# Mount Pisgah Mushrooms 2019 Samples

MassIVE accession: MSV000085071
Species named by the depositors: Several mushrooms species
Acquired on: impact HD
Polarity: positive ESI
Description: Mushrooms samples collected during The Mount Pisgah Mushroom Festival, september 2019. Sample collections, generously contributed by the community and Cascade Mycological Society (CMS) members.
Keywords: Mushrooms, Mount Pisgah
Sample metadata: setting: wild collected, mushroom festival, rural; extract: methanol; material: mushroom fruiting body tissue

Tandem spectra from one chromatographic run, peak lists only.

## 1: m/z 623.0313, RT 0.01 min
mz:125.9681 height:4
mz:269.9237 height:5
mz:289.9311 height:8
mz:290.9190 height:4
mz:329.9493 height:4
mz:331.9444 height:11
mz:333.9401 height:4
mz:351.9507 height:6
mz:352.9351 height:4
mz:373.9525 height:4
mz:393.9629 height:21
mz:395.9603 height:4
mz:413.9713 height:13
mz:415.9669 height:9
mz:455.9844 height:16
mz:457.9788 height:5
mz:475.9893 height:19
mz:477.9843 height:34
mz:540.0037 height:83
mz:541.0069 height:8
mz:558.0154 height:32
mz:623.0314 height:100

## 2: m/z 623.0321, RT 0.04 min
mz:289.9302 height:5
mz:290.9172 height:4
mz:331.9443 height:6
mz:351.9509 height:8
mz:353.9470 height:4
mz:393.9642 height:20
mz:413.9710 height:13
mz:415.9675 height:10
mz:455.9841 height:14
mz:457.9806 height:5
mz:475.9884 height:18
mz:477.9841 height:31
mz:540.0029 height:82
mz:541.0078 height:10
mz:558.0161 height:25
mz:623.0316 height:100

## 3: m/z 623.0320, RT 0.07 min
mz:125.9675 height:4
mz:289.9315 height:6
mz:290.9151 height:5
mz:311.9384 height:4
mz:329.9474 height:4
mz:331.9440 height:11
mz:351.9511 height:10
mz:353.9463 height:6
mz:393.9642 height:19
mz:395.9644 height:4
mz:413.9691 height:11
mz:415.9653 height:9
mz:455.9821 height:16
mz:457.9800 height:5
mz:475.9901 height:20
mz:477.9848 height:32
mz:478.9835 height:4
mz:540.0042 height:90
mz:541.0084 height:10
mz:558.0134 height:33
mz:623.0311 height:100

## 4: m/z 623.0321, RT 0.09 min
mz:125.9677 height:4
mz:269.9260 height:4
mz:289.9313 height:8
mz:290.9152 height:6
mz:291.9285 height:5
mz:331.9450 height:12
mz:333.9376 height:4
mz:351.9521 height:8
mz:353.9465 height:5
mz:373.9571 height:4
mz:393.9649 height:23
mz:413.9716 height:12
mz:415.9669 height:13
mz:455.9826 height:16
mz:457.9800 height:6
mz:475.9901 height:22
mz:477.9850 height:37
mz:540.0039 height:89
mz:541.0069 height:10
mz:558.0162 height:34
mz:559.0201 height:4
mz:623.0313 height:100

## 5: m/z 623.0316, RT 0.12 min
mz:125.9684 height:4
mz:289.9307 height:4
mz:331.9442 height:7
mz:351.9507 height:7
mz:353.9463 height:4
mz:393.9635 height:16
mz:413.9703 height:8
mz:415.9659 height:9
mz:455.9827 height:12
mz:457.9787 height:5
mz:475.9911 height:16
mz:477.9847 height:31
mz:540.0037 height:75
mz:541.0051 height:7
mz:558.0147 height:27
mz:559.0165 height:4
mz:623.0319 height:100

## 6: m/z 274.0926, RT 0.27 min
mz:95.0348 height:4
mz:104.0817 height:5
mz:154.1136 height:6
mz:171.0232 height:2
mz:184.0455 height:11
mz:187.0186 height:100
mz:188.0223 height:4
mz:189.0174 height:4
mz:198.1070 height:3
mz:265.0645 height:3
mz:274.0928 height:16

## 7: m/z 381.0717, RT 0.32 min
mz:95.0336 height:20
mz:104.0818 height:5
mz:118.0621 height:3
mz:121.0168 height:4
mz:130.0267 height:6
mz:138.0329 height:9
mz:144.0420 height:5
mz:147.0567 height:4
mz:154.1126 height:51
mz:155.0721 height:3
mz:155.1155 height:6
mz:162.0552 height:9
mz:198.1057 height:37
mz:202.0421 height:5
mz:205.0507 height:12
mz:216.1048 height:3
mz:219.1175 height:6
mz:236.1343 height:100
mz:237.1353 height:7
mz:265.0640 height:3
mz:325.0867 height:3
mz:381.0740 height:4

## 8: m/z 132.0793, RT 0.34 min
mz:69.0406 height:10
mz:70.0363 height:35
mz:70.9655 height:2
mz:71.0417 height:3
mz:72.0523 height:4
mz:84.0172 height:8
mz:84.0522 height:13
mz:85.0026 height:3
mz:85.0207 height:3
mz:86.0689 height:100
mz:87.0725 height:6
mz:119.0104 height:2
mz:125.9987 height:3
mz:127.0104 height:2

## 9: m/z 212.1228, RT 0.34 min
mz:81.0168 height:2
mz:83.0327 height:6
mz:93.0184 height:15
mz:109.0503 height:4
mz:110.0227 height:5
mz:111.0305 height:100
mz:112.0348 height:3
mz:118.0414 height:7
mz:121.0160 height:72
mz:122.0187 height:3
mz:122.0474 height:16
mz:125.0478 height:8
mz:137.0373 height:3
mz:137.0719 height:5
mz:146.0387 height:13
mz:153.0446 height:19
mz:162.0344 height:10
mz:164.0511 height:16
mz:165.0695 height:23
mz:180.0952 height:3
mz:212.1225 height:13

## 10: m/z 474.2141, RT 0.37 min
mz:86.0693 height:58
mz:87.0725 height:4
mz:132.0793 height:100
mz:133.0818 height:7
mz:136.0397 height:42
mz:137.0422 height:4
mz:152.0350 height:6
mz:268.0915 height:12
mz:269.0926 height:2

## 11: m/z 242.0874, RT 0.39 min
mz:91.0275 height:8
mz:95.0230 height:10
mz:104.0241 height:7
mz:119.0249 height:5
mz:123.0205 height:21
mz:132.0217 height:17
mz:136.0531 height:14
mz:137.0369 height:6
mz:140.0248 height:9
mz:153.0339 height:8
mz:155.0492 height:11
mz:164.0264 height:8
mz:164.0508 height:15
mz:165.0573 height:5
mz:166.0317 height:5
mz:167.0500 height:7
mz:179.0513 height:100
mz:180.0549 height:11
mz:181.0556 height:6
mz:183.0465 height:12
mz:192.0233 height:6
mz:196.0793 height:20

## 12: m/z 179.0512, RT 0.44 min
mz:77.0101 height:17
mz:78.0179 height:18
mz:79.0262 height:27
mz:89.0119 height:86
mz:90.0195 height:63
mz:91.0276 height:76
mz:93.0066 height:19
mz:95.0234 height:14
mz:105.0095 height:15
mz:107.0241 height:26
mz:108.0317 height:19
mz:118.0172 height:45
mz:119.0248 height:25
mz:121.0044 height:46
mz:134.0135 height:47
mz:135.0216 height:100
mz:136.0290 height:29
mz:146.0146 height:33
mz:149.0018 height:97
mz:163.0194 height:16
mz:164.0268 height:42
mz:179.0516 height:67

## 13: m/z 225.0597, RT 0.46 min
mz:77.0104 height:13
mz:91.0275 height:26
mz:95.0229 height:45
mz:105.0194 height:11
mz:118.0169 height:12
mz:119.0245 height:15
mz:121.0412 height:10
mz:123.0204 height:55
mz:133.0057 height:8
mz:137.0370 height:13
mz:138.0092 height:11
mz:140.0248 height:44
mz:147.0227 height:11
mz:149.0022 height:17
mz:153.0337 height:36
mz:155.0488 height:22
mz:164.0268 height:22
mz:165.0338 height:14
mz:179.0511 height:100
mz:180.0572 height:18
mz:183.0464 height:20
mz:192.0235 height:25

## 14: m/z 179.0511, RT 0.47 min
mz:65.0088 height:14
mz:77.0101 height:16
mz:78.0177 height:18
mz:79.0262 height:31
mz:89.0117 height:75
mz:90.0194 height:51
mz:91.0275 height:60
mz:93.0071 height:15
mz:105.0105 height:17
mz:107.0241 height:29
mz:108.0324 height:15
mz:118.0173 height:42
mz:119.0246 height:22
mz:121.0047 height:52
mz:134.0138 height:57
mz:135.0212 height:100
mz:136.0287 height:27
mz:146.0144 height:27
mz:149.0019 height:84
mz:163.0190 height:17
mz:164.0268 height:44
mz:179.0511 height:66

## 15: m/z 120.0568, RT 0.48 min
mz:65.0082 height:3
mz:77.0101 height:55
mz:78.0140 height:5
mz:91.0274 height:42
mz:92.0317 height:5
mz:93.0450 height:3
mz:95.0228 height:19
mz:102.0207 height:10
mz:103.0286 height:100
mz:104.0317 height:10
mz:105.0196 height:39
mz:106.0227 height:5
mz:118.0408 height:10
mz:120.0566 height:10

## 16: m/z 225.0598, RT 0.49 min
mz:77.0101 height:15
mz:91.0273 height:23
mz:95.0227 height:50
mz:105.0189 height:11
mz:118.0172 height:11
mz:119.0248 height:11
mz:121.0405 height:9
mz:123.0203 height:56
mz:136.0290 height:9
mz:137.0368 height:11
mz:138.0089 height:11
mz:140.0246 height:48
mz:147.0221 height:10
mz:149.0022 height:19
mz:153.0336 height:39
mz:155.0492 height:23
mz:164.0268 height:21
mz:165.0343 height:12
mz:179.0515 height:100
mz:180.0574 height:12
mz:183.0464 height:20
mz:192.0236 height:23

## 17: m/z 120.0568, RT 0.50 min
mz:65.0084 height:3
mz:77.0103 height:62
mz:78.0149 height:5
mz:91.0275 height:51
mz:92.0312 height:6
mz:93.0299 height:2
mz:95.0230 height:25
mz:96.0264 height:2
mz:102.0210 height:9
mz:103.0289 height:100
mz:104.0312 height:14
mz:105.0199 height:37
mz:106.0226 height:4
mz:118.0423 height:8
mz:120.0567 height:16

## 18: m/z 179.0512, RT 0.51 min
mz:77.0107 height:20
mz:78.0183 height:14
mz:79.0259 height:33
mz:89.0117 height:74
mz:90.0191 height:58
mz:91.0274 height:75
mz:93.0066 height:22
mz:105.0097 height:20
mz:106.0163 height:14
mz:107.0240 height:25
mz:108.0315 height:14
mz:118.0176 height:46
mz:119.0256 height:22
mz:121.0044 height:55
mz:134.0130 height:40
mz:135.0215 height:100
mz:136.0286 height:26
mz:146.0146 height:28
mz:147.0214 height:16
mz:149.0018 height:85
mz:164.0269 height:48
mz:179.0510 height:65

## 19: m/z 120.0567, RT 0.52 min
mz:77.0102 height:52
mz:78.0138 height:7
mz:91.0278 height:40
mz:92.0306 height:4
mz:93.0398 height:3
mz:95.0230 height:23
mz:102.0206 height:9
mz:103.0284 height:100
mz:104.0312 height:11
mz:105.0198 height:29
mz:106.0221 height:5
mz:118.0419 height:11
mz:120.0570 height:13

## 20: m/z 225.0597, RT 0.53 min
mz:77.0102 height:13
mz:91.0274 height:27
mz:95.0229 height:55
mz:103.0283 height:10
mz:105.0190 height:13
mz:118.0173 height:16
mz:119.0250 height:15
mz:121.0410 height:11
mz:123.0204 height:62
mz:133.0054 height:10
mz:137.0372 height:15
mz:138.0089 height:15
mz:140.0251 height:52
mz:149.0023 height:20
mz:153.0336 height:39
mz:155.0493 height:27
mz:164.0266 height:25
mz:165.0336 height:13
mz:179.0512 height:100
mz:180.0573 height:15
mz:183.0465 height:23
mz:192.0234 height:24

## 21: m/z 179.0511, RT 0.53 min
mz:65.0093 height:17
mz:77.0104 height:19
mz:78.0189 height:18
mz:79.0261 height:37
mz:89.0118 height:79
mz:90.0194 height:69
mz:91.0275 height:72
mz:93.0071 height:24
mz:105.0104 height:21
mz:106.0156 height:18
mz:107.0244 height:28
mz:118.0173 height:50
mz:119.0251 height:23
mz:121.0048 height:53
mz:134.0137 height:53
mz:135.0214 height:97
mz:136.0290 height:25
mz:146.0143 height:29
mz:149.0018 height:100
mz:163.0194 height:17
mz:164.0267 height:50
mz:179.0513 height:77

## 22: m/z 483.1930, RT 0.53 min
mz:132.0215 height:2
mz:155.0496 height:3
mz:164.0502 height:2
mz:179.0513 height:100
mz:180.0548 height:12
mz:181.0636 height:3
mz:183.0465 height:12
mz:196.0791 height:36
mz:197.0823 height:5
mz:207.0479 height:4
mz:225.0599 height:29
mz:226.0633 height:4
mz:242.0875 height:33
mz:243.0910 height:4

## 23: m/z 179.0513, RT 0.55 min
mz:65.0086 height:21
mz:70.0360 height:16
mz:77.0098 height:18
mz:79.0263 height:35
mz:89.0115 height:98
mz:90.0193 height:70
mz:91.0275 height:79
mz:93.0066 height:25
mz:106.0169 height:16
mz:107.0241 height:35
mz:118.0177 height:57
mz:119.0243 height:27
mz:121.0044 height:60
mz:134.0137 height:54
mz:135.0212 height:100
mz:136.0278 height:25
mz:146.0154 height:38
mz:147.0217 height:16
mz:149.0020 height:98
mz:163.0185 height:19
mz:164.0266 height:44
mz:179.0512 height:75

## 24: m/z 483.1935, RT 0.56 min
mz:155.0493 height:2
mz:164.0506 height:2
mz:179.0513 height:100
mz:180.0550 height:11
mz:181.0648 height:2
mz:183.0465 height:12
mz:196.0791 height:36
mz:197.0824 height:4
mz:207.0481 height:4
mz:225.0599 height:29
mz:226.0633 height:4
mz:242.0878 height:30
mz:243.0909 height:4

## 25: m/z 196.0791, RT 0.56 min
mz:91.0276 height:51
mz:93.0312 height:26
mz:95.0340 height:32
mz:104.0238 height:100
mz:107.0237 height:20
mz:109.0400 height:21
mz:111.0196 height:19
mz:120.0208 height:19
mz:121.0285 height:33
mz:122.0367 height:25
mz:132.0219 height:42
mz:134.0374 height:25
mz:136.0530 height:67
mz:137.0371 height:26
mz:138.0329 height:78
mz:139.0177 height:21
mz:148.0175 height:18
mz:150.0337 height:33
mz:154.0416 height:18
mz:164.0505 height:22
mz:165.0579 height:22
mz:166.0298 height:56

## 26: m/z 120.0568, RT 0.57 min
mz:77.0103 height:56
mz:78.0146 height:5
mz:91.0272 height:52
mz:92.0317 height:8
mz:93.0310 height:2
mz:94.0456 height:3
mz:95.0233 height:13
mz:96.0277 height:3
mz:102.0205 height:9
mz:103.0285 height:100
mz:104.0326 height:22
mz:105.0192 height:43
mz:106.0236 height:5
mz:118.0409 height:9
mz:120.0579 height:14

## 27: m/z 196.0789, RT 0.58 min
mz:91.0272 height:62
mz:95.0336 height:46
mz:104.0234 height:100
mz:106.0395 height:17
mz:107.0238 height:26
mz:109.0405 height:21
mz:120.0198 height:24
mz:121.0288 height:40
mz:122.0370 height:25
mz:132.0211 height:49
mz:134.0382 height:20
mz:136.0527 height:69
mz:137.0374 height:30
mz:138.0325 height:79
mz:139.0167 height:17
mz:150.0335 height:41
mz:153.0339 height:19
mz:154.0412 height:18
mz:164.0501 height:27
mz:165.0576 height:27
mz:166.0300 height:53
mz:167.0492 height:18

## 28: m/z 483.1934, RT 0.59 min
mz:132.0215 height:2
mz:155.0488 height:3
mz:179.0513 height:100
mz:180.0546 height:10
mz:181.0664 height:3
mz:183.0466 height:11
mz:196.0791 height:33
mz:197.0815 height:3
mz:207.0480 height:4
mz:225.0600 height:27
mz:226.0623 height:4
mz:242.0874 height:27
mz:243.0904 height:5

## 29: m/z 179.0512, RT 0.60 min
mz:70.0362 height:73
mz:77.0102 height:37
mz:79.0260 height:32
mz:89.0116 height:100
mz:90.0195 height:64
mz:91.0272 height:76
mz:93.0070 height:34
mz:95.0232 height:16
mz:105.0102 height:16
mz:107.0242 height:32
mz:108.0306 height:17
mz:118.0173 height:38
mz:119.0238 height:19
mz:121.0051 height:43
mz:134.0129 height:44
mz:135.0214 height:70
mz:136.0269 height:20
mz:146.0142 height:33
mz:147.0231 height:15
mz:149.0012 height:85
mz:164.0267 height:42
mz:179.0509 height:62

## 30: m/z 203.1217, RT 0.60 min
mz:72.0513 height:10
mz:86.0693 height:100
mz:87.0754 height:7
mz:95.0226 height:3
mz:98.0707 height:5
mz:110.0456 height:5
mz:114.0310 height:3
mz:132.0795 height:25
mz:142.0658 height:4
mz:144.0450 height:7
mz:158.0984 height:11
mz:175.1037 height:3

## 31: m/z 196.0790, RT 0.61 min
mz:77.0096 height:24
mz:91.0280 height:41
mz:94.0146 height:28
mz:95.0341 height:100
mz:104.0243 height:74
mz:107.0228 height:15
mz:109.0416 height:14
mz:121.0279 height:28
mz:122.0354 height:23
mz:132.0218 height:41
mz:134.0365 height:22
mz:135.0456 height:14
mz:136.0278 height:15
mz:136.0536 height:67
mz:137.0372 height:26
mz:138.0074 height:14
mz:138.0333 height:72
mz:139.0157 height:15
mz:150.0335 height:20
mz:152.0504 height:18
mz:164.0499 height:32
mz:166.0318 height:33

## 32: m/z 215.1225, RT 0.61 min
mz:70.0357 height:38
mz:72.0522 height:38
mz:81.0171 height:3
mz:84.0519 height:3
mz:86.0702 height:7
mz:93.0180 height:2
mz:94.0209 height:3
mz:111.0273 height:2
mz:112.0336 height:6
mz:113.0345 height:3
mz:116.0462 height:100
mz:121.0164 height:5
mz:122.0210 height:10
mz:123.0207 height:4
mz:123.0521 height:2
mz:123.9863 height:3
mz:130.0434 height:3
mz:135.0077 height:2
mz:136.0523 height:3
mz:137.0506 height:3
mz:170.0740 height:3
mz:213.1282 height:3

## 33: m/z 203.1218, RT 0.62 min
mz:70.0349 height:4
mz:72.0519 height:11
mz:85.0007 height:3
mz:86.0693 height:100
mz:87.0734 height:3
mz:96.0549 height:4
mz:97.0552 height:3
mz:98.0707 height:5
mz:98.9499 height:7
mz:129.0806 height:3
mz:132.0797 height:29
mz:133.0831 height:3
mz:144.0426 height:4
mz:158.0979 height:16
mz:185.1141 height:3

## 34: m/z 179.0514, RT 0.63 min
mz:65.0086 height:7
mz:70.0362 height:100
mz:77.0095 height:12
mz:78.0173 height:7
mz:79.0264 height:9
mz:89.0115 height:22
mz:90.0193 height:23
mz:91.0272 height:36
mz:93.0080 height:8
mz:95.0223 height:10
mz:107.0253 height:8
mz:108.0353 height:10
mz:112.0627 height:9
mz:118.0169 height:16
mz:119.0269 height:11
mz:121.0044 height:28
mz:134.0133 height:20
mz:135.0203 height:28
mz:146.0127 height:10
mz:149.0025 height:27
mz:164.0254 height:14
mz:179.0515 height:36

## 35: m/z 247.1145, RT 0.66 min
mz:70.0002 height:6
mz:70.0365 height:7
mz:84.0538 height:8
mz:85.0126 height:14
mz:86.0690 height:66
mz:88.0126 height:31
mz:96.0539 height:6
mz:97.9977 height:12
mz:109.9988 height:40
mz:111.0010 height:5
mz:113.0823 height:53
mz:124.0155 height:17
mz:132.0784 height:34
mz:138.0708 height:8
mz:141.0803 height:100
mz:142.0832 height:10
mz:156.0812 height:17
mz:166.0667 height:37
mz:184.0780 height:6
mz:187.0893 height:8
mz:201.1052 height:15
mz:212.0733 height:10

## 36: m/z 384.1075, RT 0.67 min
mz:136.0393 height:12
mz:148.0406 height:2
mz:162.0567 height:20
mz:163.0600 height:2
mz:188.0381 height:14
mz:192.0332 height:12
mz:205.0501 height:2
mz:206.0504 height:11
mz:234.0469 height:14
mz:252.0585 height:100
mz:253.0605 height:9
mz:279.1565 height:2
mz:384.1077 height:3

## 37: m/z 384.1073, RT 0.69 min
mz:136.0396 height:11
mz:148.0398 height:2
mz:162.0574 height:21
mz:188.0386 height:10
mz:192.0338 height:13
mz:206.0503 height:10
mz:234.0464 height:14
mz:252.0588 height:100
mz:253.0611 height:9
mz:279.1554 height:2
mz:384.1062 height:3

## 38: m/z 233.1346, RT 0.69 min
mz:70.0370 height:8
mz:72.0520 height:16
mz:74.0316 height:43
mz:84.0165 height:7
mz:84.0522 height:13
mz:85.0013 height:100
mz:86.0692 height:91
mz:87.0173 height:5
mz:87.0737 height:6
mz:98.9483 height:7
mz:112.0469 height:5
mz:120.0558 height:19
mz:126.0684 height:4
mz:132.0793 height:27
mz:133.0818 height:5
mz:144.0782 height:11
mz:152.0871 height:5
mz:158.0765 height:4
mz:173.0643 height:6
mz:187.1239 height:10
mz:189.1201 height:6
mz:208.0449 height:7

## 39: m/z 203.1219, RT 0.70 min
mz:70.0297 height:4
mz:84.0175 height:3
mz:84.0534 height:11
mz:85.0004 height:3
mz:86.0691 height:100
mz:87.0741 height:4
mz:98.9499 height:3
mz:107.0230 height:5
mz:108.0214 height:3
mz:115.0259 height:4
mz:126.0333 height:5
mz:127.0691 height:4
mz:128.0825 height:3
mz:132.0784 height:19
mz:138.0314 height:5
mz:144.0463 height:4
mz:157.1118 height:3
mz:158.1050 height:4
mz:160.9931 height:3
mz:170.9810 height:3
mz:176.0549 height:3
mz:191.0385 height:7

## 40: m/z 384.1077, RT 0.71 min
mz:136.0394 height:12
mz:162.0571 height:20
mz:188.0384 height:12
mz:192.0338 height:13
mz:206.0504 height:10
mz:234.0469 height:15
mz:252.0584 height:100
mz:253.0614 height:10
mz:279.1577 height:2
mz:384.1071 height:3

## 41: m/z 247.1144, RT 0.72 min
mz:70.0002 height:11
mz:84.0173 height:6
mz:84.0547 height:13
mz:86.0688 height:84
mz:87.0722 height:6
mz:88.0123 height:37
mz:96.0542 height:6
mz:97.9976 height:9
mz:100.0128 height:8
mz:109.9988 height:43
mz:110.0713 height:6
mz:113.0826 height:38
mz:124.0150 height:9
mz:132.0789 height:41
mz:138.0687 height:9
mz:141.0800 height:100
mz:156.0823 height:18
mz:157.0857 height:5
mz:166.0658 height:26
mz:187.0912 height:8
mz:201.1055 height:18
mz:212.0759 height:8

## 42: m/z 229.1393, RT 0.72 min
mz:69.0395 height:6
mz:70.0357 height:95
mz:71.0399 height:5
mz:72.0525 height:15
mz:80.0211 height:4
mz:85.0004 height:20
mz:86.0693 height:74
mz:87.0711 height:4
mz:95.0342 height:7
mz:109.0407 height:6
mz:110.0461 height:6
mz:112.0625 height:4
mz:116.0469 height:68
mz:127.0102 height:5
mz:127.0254 height:6
mz:129.0785 height:4
mz:136.0535 height:7
mz:141.0775 height:5
mz:154.0649 height:10
mz:196.0902 height:100
mz:197.0923 height:13
mz:229.1412 height:5

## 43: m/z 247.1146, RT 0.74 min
mz:69.9992 height:9
mz:84.0539 height:7
mz:85.0121 height:7
mz:86.0694 height:100
mz:88.0125 height:38
mz:97.9978 height:11
mz:100.0158 height:10
mz:109.9986 height:43
mz:110.0465 height:11
mz:113.0826 height:45
mz:120.0579 height:5
mz:124.0154 height:7
mz:132.0791 height:33
mz:138.0699 height:7
mz:141.0803 height:94
mz:155.1014 height:5
mz:156.0811 height:13
mz:166.0665 height:32
mz:184.0784 height:5
mz:187.0885 height:9
mz:201.1055 height:17
mz:212.0739 height:5

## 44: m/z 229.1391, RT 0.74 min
mz:68.0215 height:5
mz:69.0402 height:10
mz:70.0359 height:83
mz:71.0390 height:3
mz:72.0522 height:10
mz:85.0015 height:28
mz:86.0693 height:100
mz:87.0726 height:10
mz:100.0493 height:4
mz:110.0476 height:8
mz:113.0109 height:3
mz:116.0453 height:73
mz:120.0555 height:6
mz:124.0530 height:6
mz:127.0103 height:3
mz:136.0529 height:11
mz:138.0316 height:3
mz:141.0804 height:7
mz:154.0642 height:11
mz:167.0547 height:4
mz:196.0905 height:89
mz:197.0908 height:14

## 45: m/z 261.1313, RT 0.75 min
mz:84.0167 height:100
mz:84.0530 height:3
mz:85.0208 height:4
mz:86.0696 height:82
mz:87.0723 height:4
mz:101.0446 height:6
mz:102.0287 height:24
mz:103.0329 height:3
mz:112.0614 height:3
mz:113.0464 height:4
mz:121.0521 height:3
mz:129.0446 height:5
mz:129.0808 height:4
mz:130.0276 height:6
mz:132.0790 height:66
mz:146.0378 height:3
mz:147.0555 height:3
mz:154.0415 height:3
mz:170.0966 height:4
mz:197.1100 height:37
mz:198.1146 height:6
mz:243.1203 height:9

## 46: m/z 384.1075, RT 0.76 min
mz:95.0336 height:2
mz:136.0395 height:13
mz:148.0402 height:2
mz:162.0572 height:25
mz:188.0383 height:17
mz:192.0334 height:16
mz:206.0501 height:11
mz:234.0472 height:16
mz:252.0586 height:100
mz:253.0614 height:11
mz:279.0683 height:2
mz:279.1572 height:3
mz:384.1047 height:3

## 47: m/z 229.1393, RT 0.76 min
mz:69.0399 height:11
mz:70.0359 height:80
mz:72.0516 height:10
mz:80.0210 height:3
mz:84.0552 height:3
mz:85.0008 height:21
mz:86.0692 height:95
mz:87.0720 height:3
mz:95.0328 height:5
mz:110.0456 height:4
mz:113.0807 height:4
mz:116.0463 height:100
mz:117.0493 height:7
mz:121.0508 height:3
mz:127.0085 height:2
mz:136.0523 height:7
mz:138.0675 height:2
mz:141.0793 height:8
mz:154.0663 height:10
mz:155.0622 height:3
mz:196.0896 height:65
mz:197.0932 height:9

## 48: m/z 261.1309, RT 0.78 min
mz:70.0358 height:5
mz:84.0164 height:100
mz:84.0539 height:6
mz:85.0183 height:6
mz:86.0695 height:53
mz:98.0331 height:5
mz:101.0452 height:12
mz:102.0292 height:22
mz:107.0329 height:4
mz:112.0610 height:5
mz:120.0560 height:8
mz:129.0797 height:6
mz:130.0262 height:8
mz:132.0786 height:35
mz:137.0561 height:5
mz:141.0445 height:5
mz:146.0383 height:6
mz:152.0332 height:4
mz:183.0951 height:4
mz:197.1104 height:18
mz:198.0972 height:4
mz:243.1167 height:5

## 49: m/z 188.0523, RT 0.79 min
mz:91.0274 height:22
mz:115.0297 height:37
mz:116.0355 height:7
mz:117.0345 height:16
mz:118.0410 height:100
mz:119.0446 height:7
mz:127.0306 height:3
mz:141.0366 height:2
mz:142.0432 height:25
mz:143.0510 height:67
mz:144.0580 height:27
mz:145.0611 height:3
mz:146.0385 height:32
mz:147.0426 height:2
mz:155.0395 height:5
mz:170.0402 height:10

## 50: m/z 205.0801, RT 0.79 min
mz:91.0274 height:7
mz:115.0296 height:18
mz:117.0344 height:13
mz:118.0409 height:100
mz:119.0441 height:7
mz:130.0422 height:14
mz:132.0579 height:25
mz:142.0430 height:20
mz:143.0510 height:41
mz:144.0587 height:40
mz:145.0625 height:3
mz:146.0384 height:97
mz:147.0419 height:7
mz:155.0396 height:4
mz:159.0712 height:14
mz:160.0552 height:3
mz:170.0403 height:18
mz:188.0522 height:15

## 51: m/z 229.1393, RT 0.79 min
mz:69.0407 height:7
mz:70.0360 height:51
mz:72.0519 height:9
mz:84.0532 height:4
mz:85.0000 height:8
mz:86.0692 height:91
mz:87.0728 height:3
mz:95.0353 height:6
mz:109.0415 height:4
mz:110.0459 height:6
mz:116.0462 height:100
mz:117.0485 height:3
mz:127.0243 height:3
mz:136.0537 height:5
mz:141.0791 height:3
mz:154.0658 height:5
mz:155.0711 height:2
mz:167.0500 height:2
mz:168.0512 height:3
mz:196.0901 height:53
mz:197.0933 height:10
mz:210.1074 height:3

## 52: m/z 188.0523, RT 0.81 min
mz:91.0272 height:22
mz:115.0297 height:38
mz:116.0349 height:7
mz:117.0347 height:15
mz:118.0409 height:100
mz:119.0443 height:7
mz:127.0306 height:3
mz:142.0432 height:23
mz:143.0509 height:72
mz:144.0580 height:24
mz:146.0385 height:32
mz:147.0412 height:3
mz:155.0396 height:6
mz:170.0400 height:10

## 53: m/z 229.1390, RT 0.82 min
mz:69.0407 height:6
mz:70.0358 height:42
mz:72.0523 height:3
mz:85.0021 height:4
mz:86.0692 height:75
mz:87.0738 height:4
mz:95.0359 height:3
mz:110.0463 height:5
mz:116.0465 height:100
mz:117.0509 height:3
mz:136.0556 height:4
mz:154.0648 height:6
mz:196.0901 height:37
mz:197.0948 height:4

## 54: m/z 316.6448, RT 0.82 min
mz:87.0281 height:6
mz:97.9976 height:26
mz:115.0266 height:7
mz:134.0375 height:20
mz:135.0444 height:11
mz:136.0534 height:46
mz:137.0548 height:6
mz:139.1010 height:12
mz:150.0575 height:22
mz:167.0981 height:100
mz:168.1006 height:7
mz:177.0823 height:11
mz:205.0804 height:8
mz:213.1067 height:47
mz:215.1016 height:26
mz:226.0714 height:7
mz:228.1008 height:6
mz:233.1124 height:23
mz:243.0972 height:48
mz:261.1093 height:38
mz:274.1416 height:24
mz:276.1574 height:8

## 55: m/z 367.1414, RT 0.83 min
mz:118.0394 height:10
mz:130.0411 height:28
mz:132.0581 height:17
mz:144.0593 height:38
mz:146.0385 height:80
mz:147.0410 height:11
mz:156.0599 height:29
mz:159.0702 height:10
mz:168.0610 height:19
mz:170.0405 height:14
mz:178.0524 height:14
mz:182.0372 height:9
mz:183.0727 height:12
mz:188.0527 height:100
mz:189.0542 height:12
mz:202.0667 height:14
mz:218.0493 height:15
mz:229.0822 height:41
mz:258.0989 height:16
mz:276.1110 height:19
mz:303.1211 height:9
mz:332.1018 height:24

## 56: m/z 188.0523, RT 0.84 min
mz:91.0275 height:22
mz:115.0298 height:39
mz:116.0350 height:6
mz:117.0341 height:16
mz:118.0409 height:100
mz:119.0440 height:7
mz:142.0435 height:24
mz:143.0510 height:69
mz:144.0583 height:25
mz:145.0619 height:3
mz:146.0382 height:28
mz:147.0423 height:3
mz:155.0397 height:6
mz:170.0407 height:8

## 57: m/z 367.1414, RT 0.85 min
mz:110.0445 height:8
mz:130.0422 height:31
mz:132.0585 height:11
mz:144.0593 height:33
mz:146.0382 height:62
mz:156.0595 height:31
mz:168.0614 height:12
mz:170.0410 height:17
mz:172.0399 height:11
mz:178.0528 height:22
mz:183.0742 height:12
mz:188.0524 height:100
mz:189.0566 height:14
mz:202.0659 height:10
mz:218.0497 height:17
mz:229.0818 height:38
mz:230.0675 height:8
mz:238.0788 height:10
mz:258.0957 height:15
mz:276.1072 height:11
mz:303.1201 height:10
mz:332.1025 height:24

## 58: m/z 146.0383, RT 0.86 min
mz:65.0110 height:4
mz:77.0095 height:3
mz:84.0171 height:12
mz:84.0530 height:4
mz:86.0705 height:7
mz:89.0114 height:8
mz:90.0174 height:5
mz:91.0274 height:100
mz:92.0316 height:9
mz:115.0289 height:23
mz:116.0342 height:11
mz:117.0336 height:58
mz:118.0403 height:59
mz:119.0453 height:4
mz:120.0551 height:3
mz:127.0318 height:5
mz:128.0271 height:6
mz:129.0306 height:3
mz:142.0410 height:3
mz:143.0499 height:26
mz:144.0578 height:46

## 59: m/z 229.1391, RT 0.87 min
mz:69.0412 height:5
mz:70.0360 height:44
mz:72.0525 height:3
mz:86.0692 height:58
mz:87.0717 height:3
mz:95.0344 height:3
mz:116.0465 height:100
mz:117.0493 height:4
mz:136.0534 height:3
mz:154.0656 height:5
mz:196.0909 height:27
mz:197.0928 height:4

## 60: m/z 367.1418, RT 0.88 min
mz:110.0464 height:11
mz:118.0415 height:9
mz:130.0421 height:28
mz:132.0573 height:17
mz:144.0590 height:34
mz:146.0385 height:74
mz:156.0598 height:33
mz:159.0712 height:9
mz:168.0612 height:16
mz:170.0395 height:13
mz:172.0404 height:12
mz:178.0540 height:25
mz:183.0743 height:15
mz:188.0520 height:100
mz:189.0547 height:16
mz:218.0499 height:17
mz:229.0811 height:36
mz:238.0781 height:12
mz:258.0979 height:20
mz:276.1077 height:14
mz:303.1209 height:10
mz:332.1008 height:24

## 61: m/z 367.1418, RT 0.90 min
mz:110.0468 height:15
mz:118.0413 height:9
mz:130.0423 height:30
mz:132.0580 height:13
mz:144.0594 height:35
mz:146.0382 height:73
mz:147.0420 height:9
mz:156.0593 height:31
mz:168.0612 height:17
mz:170.0399 height:14
mz:172.0417 height:14
mz:178.0521 height:22
mz:183.0730 height:16
mz:184.0564 height:9
mz:188.0523 height:100
mz:189.0560 height:13
mz:218.0489 height:15
mz:229.0812 height:48
mz:258.0976 height:15
mz:276.1080 height:12
mz:303.1223 height:12
mz:332.1030 height:28

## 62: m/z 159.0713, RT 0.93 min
mz:92.0301 height:4
mz:95.0230 height:4
mz:103.0279 height:13
mz:105.0433 height:7
mz:115.0296 height:83
mz:116.0268 height:14
mz:117.0329 height:89
mz:118.0361 height:15
mz:128.0278 height:6
mz:129.0486 height:4
mz:130.0425 height:100
mz:131.0455 height:15
mz:132.0580 height:79
mz:133.0607 height:9
mz:140.0259 height:19
mz:142.0419 height:36
mz:143.0472 height:12
mz:144.0503 height:5
mz:157.0554 height:6
mz:159.0714 height:30

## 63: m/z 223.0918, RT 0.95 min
mz:103.0283 height:10
mz:107.0338 height:6
mz:108.0430 height:20
mz:120.0567 height:100
mz:121.0606 height:8
mz:131.0258 height:3
mz:149.0368 height:3
mz:166.0666 height:6
mz:185.0631 height:22
mz:186.0716 height:20
mz:187.0756 height:3
mz:221.0427 height:3
